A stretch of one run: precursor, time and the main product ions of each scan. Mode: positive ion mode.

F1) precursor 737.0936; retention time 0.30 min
622.0287 1.000, 116.0706 0.147, 623.0309 0.135,
118.0932 0.044, 540.0076 0.041, 262.9062 0.036,
114.0688 0.032, 505.7448 0.029, 393.9895 0.028,
114.0934 0.028, 412.7811 0.028, 604.0816 0.027,
395.9600 0.024, 516.7842 0.024

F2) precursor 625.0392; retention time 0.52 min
622.0283 1.000, 623.0311 0.341, 540.0062 0.116,
477.9868 0.050, 558.0182 0.050, 393.9700 0.039,
541.0088 0.032, 475.9944 0.031, 455.9892 0.024,
331.9528 0.024, 415.9717 0.023

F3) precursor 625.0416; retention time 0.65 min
622.0289 1.000, 623.0323 0.359, 540.0063 0.153,
477.9897 0.068, 558.0175 0.050, 541.0110 0.041,
393.9711 0.037, 455.9877 0.035, 475.9940 0.034,
415.9718 0.028, 331.9549 0.024, 413.9756 0.020

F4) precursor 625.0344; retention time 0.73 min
622.0282 1.000, 623.0311 0.325, 540.0057 0.136,
477.9875 0.064, 558.0161 0.045, 541.0063 0.038,
393.9704 0.037, 475.9941 0.033, 455.9880 0.025,
413.9756 0.024, 331.9539 0.022

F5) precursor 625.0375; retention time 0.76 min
622.0291 1.000, 623.0323 0.353, 540.0054 0.144,
477.9880 0.057, 558.0161 0.048, 475.9934 0.040,
541.0067 0.040, 393.9705 0.037, 455.9901 0.027,
415.9717 0.022, 331.9532 0.021

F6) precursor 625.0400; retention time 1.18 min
622.0292 1.000, 623.0318 0.350, 540.0041 0.136,
477.9889 0.050, 558.0165 0.046, 475.9937 0.040,
393.9709 0.040, 541.0074 0.032, 455.9864 0.025,
331.9540 0.025, 413.9756 0.022

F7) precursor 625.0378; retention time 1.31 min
622.0289 1.000, 623.0317 0.361, 540.0061 0.133,
477.9905 0.057, 541.0094 0.045, 558.0167 0.043,
475.9943 0.043, 393.9693 0.032, 455.9880 0.032,
413.9765 0.032, 331.9536 0.022, 415.9732 0.021

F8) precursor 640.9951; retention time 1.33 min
602.0224 1.000, 331.0031 0.981, 157.0480 0.567,
462.9254 0.510, 413.2665 0.466, 369.8686 0.452,
434.9591 0.442, 298.9508 0.433, 505.0046 0.433,
249.9066 0.418, 485.0205 0.414, 296.9237 0.385,
416.9382 0.385, 603.0219 0.385

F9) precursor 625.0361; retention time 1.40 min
622.0286 1.000, 623.0309 0.347, 540.0049 0.152,
477.9898 0.049, 558.0159 0.046, 393.9701 0.038,
541.0073 0.037, 455.9876 0.029, 475.9932 0.028,
413.9795 0.021, 415.9715 0.020

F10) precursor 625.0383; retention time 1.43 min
622.0284 1.000, 623.0314 0.350, 540.0062 0.135,
477.9894 0.061, 558.0159 0.048, 393.9697 0.042,
541.0104 0.039, 475.9948 0.036, 455.9893 0.028,
413.9756 0.023, 331.9540 0.021, 415.9731 0.020

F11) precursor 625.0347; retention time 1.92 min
622.0285 1.000, 623.0319 0.341, 540.0057 0.123,
477.9884 0.057, 558.0135 0.051, 541.0095 0.035,
393.9693 0.031, 475.9932 0.031, 455.9875 0.030,
415.9714 0.027, 413.9758 0.025, 331.9532 0.023

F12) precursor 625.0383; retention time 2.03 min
622.0284 1.000, 623.0319 0.354, 540.0059 0.142,
477.9900 0.056, 558.0176 0.045, 541.0089 0.042,
393.9706 0.041, 475.9908 0.037, 455.9861 0.032,
415.9723 0.026, 413.9782 0.021

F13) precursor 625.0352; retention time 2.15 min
622.0288 1.000, 623.0325 0.324, 540.0060 0.148,
477.9906 0.051, 558.0179 0.042, 541.0095 0.034,
393.9694 0.032, 455.9886 0.032, 475.9959 0.027,
413.9770 0.026

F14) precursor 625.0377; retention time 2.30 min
622.0284 1.000, 623.0318 0.352, 540.0049 0.131,
477.9893 0.053, 558.0146 0.052, 393.9722 0.038,
541.0078 0.036, 475.9929 0.033, 455.9890 0.032,
413.9783 0.023, 331.9532 0.022, 415.9731 0.021

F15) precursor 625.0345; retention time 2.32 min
622.0283 1.000, 623.0320 0.321, 540.0049 0.138,
477.9889 0.048, 558.0171 0.045, 475.9933 0.037,
393.9707 0.035, 455.9870 0.031, 541.0090 0.026,
413.9750 0.020

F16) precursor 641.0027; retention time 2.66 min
602.0263 1.000, 597.9375 0.423, 359.0007 0.374,
446.9365 0.349, 131.0824 0.340, 325.1249 0.336,
257.0122 0.328

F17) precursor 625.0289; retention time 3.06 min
622.0286 1.000, 623.0317 0.338, 540.0063 0.150,
477.9897 0.068, 393.9734 0.046, 558.0170 0.044,
541.0094 0.043, 475.9934 0.035, 455.9876 0.034,
415.9715 0.028, 331.9522 0.024, 351.9621 0.022

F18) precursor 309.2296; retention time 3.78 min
156.0772 1.000, 156.0107 0.336, 108.0462 0.262,
218.0232 0.173, 154.0588 0.110, 245.1056 0.092,
173.0598 0.063, 141.0532 0.057, 230.0795 0.057,
157.0134 0.050, 127.0501 0.039, 96.0456 0.031,
219.0249 0.029, 110.0604 0.029

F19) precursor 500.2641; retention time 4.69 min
211.1329 1.000, 197.1176 0.415, 500.2652 0.157,
212.1384 0.128, 198.1205 0.054, 210.1236 0.038,
196.1138 0.024

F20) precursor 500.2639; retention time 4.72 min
211.1340 1.000, 197.1175 0.606, 212.1347 0.200,
500.2672 0.137, 211.0960 0.134, 198.1197 0.120,
196.1148 0.080, 199.1230 0.033, 212.1017 0.033,
332.1468 0.029, 211.2196 0.028, 213.1355 0.028,
116.0718 0.027, 122.0746 0.025

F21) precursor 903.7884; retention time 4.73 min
344.1442 1.000, 201.1221 0.345, 729.3598 0.315,
129.1003 0.267, 229.1195 0.219, 120.0823 0.204,
495.2604 0.175, 215.1007 0.156, 345.1532 0.149,
843.4515 0.127, 730.3784 0.125, 443.2187 0.119,
187.1105 0.118, 860.4075 0.115

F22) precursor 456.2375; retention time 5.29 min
183.1020 1.000, 184.1065 0.162, 182.0956 0.114

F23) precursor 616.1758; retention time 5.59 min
616.1771 1.000, 557.1655 0.503, 614.1807 0.146,
558.1642 0.122, 557.1044 0.074, 163.0246 0.070,
558.2437 0.068, 401.1827 0.067, 525.2493 0.064,
543.1584 0.063, 308.9662 0.062, 400.0632 0.062,
532.9835 0.060, 527.0913 0.058

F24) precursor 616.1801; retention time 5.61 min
616.1772 1.000, 557.1565 0.374, 558.1712 0.233,
614.1797 0.139, 498.1404 0.099, 265.1133 0.091,
174.9817 0.087, 455.9760 0.083, 494.4420 0.070,
424.9596 0.069, 280.9769 0.066, 539.9919 0.064,
199.1426 0.062, 233.0734 0.062

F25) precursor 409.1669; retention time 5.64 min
309.2619 1.000, 356.2648 0.878, 277.9782 0.861,
355.2598 0.849, 182.1307 0.820, 337.2448 0.727,
210.9029 0.674, 339.9929 0.645, 145.0923 0.622,
162.1378 0.611, 221.1508 0.593, 105.0345 0.564,
213.1623 0.564, 149.0938 0.535

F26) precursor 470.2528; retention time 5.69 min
197.1177 1.000, 198.1220 0.165, 183.1027 0.110,
196.1126 0.053, 159.0645 0.021, 199.1279 0.021

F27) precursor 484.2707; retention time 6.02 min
197.1176 1.000, 211.1343 0.943, 484.2701 0.575,
212.1363 0.169, 198.1192 0.117, 469.2375 0.115,
210.1270 0.050, 196.1067 0.045, 369.2081 0.027,
369.9368 0.027, 354.0516 0.026, 182.0970 0.023,
187.1348 0.023, 183.1072 0.023

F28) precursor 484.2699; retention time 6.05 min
211.1335 1.000, 197.1182 0.938, 484.2710 0.665,
198.1212 0.200, 196.1104 0.179, 212.1385 0.168,
469.2462 0.099, 199.1248 0.070, 195.1018 0.051,
189.1607 0.047, 129.1159 0.047, 290.9495 0.046,
330.9799 0.043, 375.1459 0.041

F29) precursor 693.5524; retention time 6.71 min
552.5311 1.000, 553.5383 0.419, 326.3083 0.157,
327.3105 0.062, 430.2339 0.058, 441.9435 0.055,
691.1055 0.055, 215.0823 0.055, 318.7997 0.053,
110.0774 0.053, 238.1215 0.053, 103.0418 0.049,
392.2892 0.049, 545.7032 0.049

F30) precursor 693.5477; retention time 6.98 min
552.5348 1.000, 553.5372 0.446, 326.3008 0.083,
291.2347 0.074, 147.0657 0.072, 534.5220 0.068,
308.2936 0.067, 682.3744 0.050, 554.5410 0.048,
129.1017 0.047, 247.1970 0.047, 325.2039 0.046,
239.0343 0.045, 365.1202 0.044

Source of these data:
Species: Mus musculus
Mass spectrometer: impact
Material: caecum tissue
Extract: methanol-water (1:1)
Method: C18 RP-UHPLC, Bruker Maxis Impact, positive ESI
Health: healthy
Project: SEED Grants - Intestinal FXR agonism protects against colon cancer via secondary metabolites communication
